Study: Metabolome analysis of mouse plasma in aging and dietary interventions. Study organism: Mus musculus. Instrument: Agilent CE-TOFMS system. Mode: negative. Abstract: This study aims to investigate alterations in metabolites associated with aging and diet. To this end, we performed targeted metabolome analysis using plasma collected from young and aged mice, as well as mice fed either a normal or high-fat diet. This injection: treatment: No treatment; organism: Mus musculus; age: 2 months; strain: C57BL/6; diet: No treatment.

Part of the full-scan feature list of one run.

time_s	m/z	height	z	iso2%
42	58.642	3.6e3	-	-
42	73.030	1.5e3	-	-
42	62.140	1.3e3	-	-
42	118.622	1.9e3	-	-
44	60.518	4.1e3	-	-
44	60.582	3.6e3	-	-
44	122.150	1.4e3	-	-
44	120.408	4.4e3	-	-
44	120.446	4.0e3	-	-
44	61.372	2.1e3	-	-
44	61.326	2.1e3	-	-
44	121.700	1.7e3	-	-
45	60.166	6.8e3	-	-
46	120.996	2.3e3	-	-
46	61.258	2.1e3	-	-
47	61.746	1.5e3	-	-
48	60.436	4.5e3	-	-
48	60.872	2.7e3	-	-
48	118.059	1.7e3	-	-
48	61.627	1.6e3	-	-
48	94.992	1.4e3	-	-
48	61.838	1.4e3	-	-
48	124.039	4.1e3	-	-
48	294.981	1.7e3	-	-
48	72.996	1.4e3	-	-
48	61.956	1.4e3	-	-
49	123.988	2.6e3	-	-
49	61.353	2.1e3	-	-
49	118.160	1.9e3	-	-
50	59.913	7.9e3	-	-
50	120.401	4.6e3	-	-
50	92.453	2.5e3	-	-
50	92.520	2.1e3	-	-
50	61.783	1.5e3	-	-
51	92.593	1.6e3	-	-
52	61.609	1.7e3	-	-
54	106.025	2.3e3	-	-
54	120.172	7.2e3	-	-
54	60.690	3.2e3	-	-
54	121.361	2.0e3	-	-
55	60.763	3.1e3	-	-
55	194.989	2.2e3	-	-
55	72.994	1.6e3	-	-
56	94.017	4.4e3	-	-
56	120.664	3.5e3	-	-
56	61.545	1.8e3	-	-
56	60.541	3.8e3	-	-
57	60.310	5.2e3	-	-
58	120.356	5.0e3	-	-
58	60.581	3.6e3	-	-
58	118.267	2.1e3	-	-
58	61.363	1.9e3	-	-
58	119.994	6.5e3	-	-
58	123.993	2.4e3	-	-
58	91.035	2.3e3	-	-
58	118.350	2.0e3	-	-
59	60.917	2.5e3	-	-
59	61.906	1.4e3	-	-
60	118.704	1.8e3	-	-
60	61.691	1.5e3	-	-
60	58.847	4.3e3	-	-
60	66.001	1.4e3	-	-
61	120.574	3.5e3	-	-
61	62.028	2.8e3	-	-
62	124.036	3.6e3	-	-
62	61.235	2.2e3	-	-
62	92.335	3.1e3	-	-
62	120.919	2.5e3	-	-
62	118.983	1.6e3	-	-
64	94.015	4.6e3	-	-
64	58.878	4.2e3	-	-
65	120.172	7.1e3	-	-
65	58.704	4.0e3	-	-
65	124.039	3.6e3	-	-
65	58.607	3.5e3	-	-
65	61.436	1.8e3	-	-
66	119.987	6.3e3	-	-
66	60.935	2.5e3	-	-
67	194.984	2.3e3	-	-
67	118.856	1.5e3	-	-
68	65.998	1.4e3	-	-
68	62.085	1.3e3	-	-
68	118.172	2.0e3	-	-
69	194.988	2.1e3	-	-
69	121.714	1.4e3	-	-
70	61.299	2.0e3	-	-
70	60.251	6.1e3	-	-
70	60.690	3.3e3	-	-
70	61.217	2.3e3	-	-
70	118.552	1.7e3	-	-
71	58.704	4.1e3	-	-
72	58.941	4.5e3	-	-
72	92.245	4.3e3	-	-
72	123.993	2.3e3	-	-
72	94.992	1.5e3	-	-
74	92.313	3.4e3	-	-
74	61.281	2.2e3	-	-
74	61.933	1.3e3	-	-
74	59.945	7.6e3	-	-
74	77.996	4.9e3	-	-
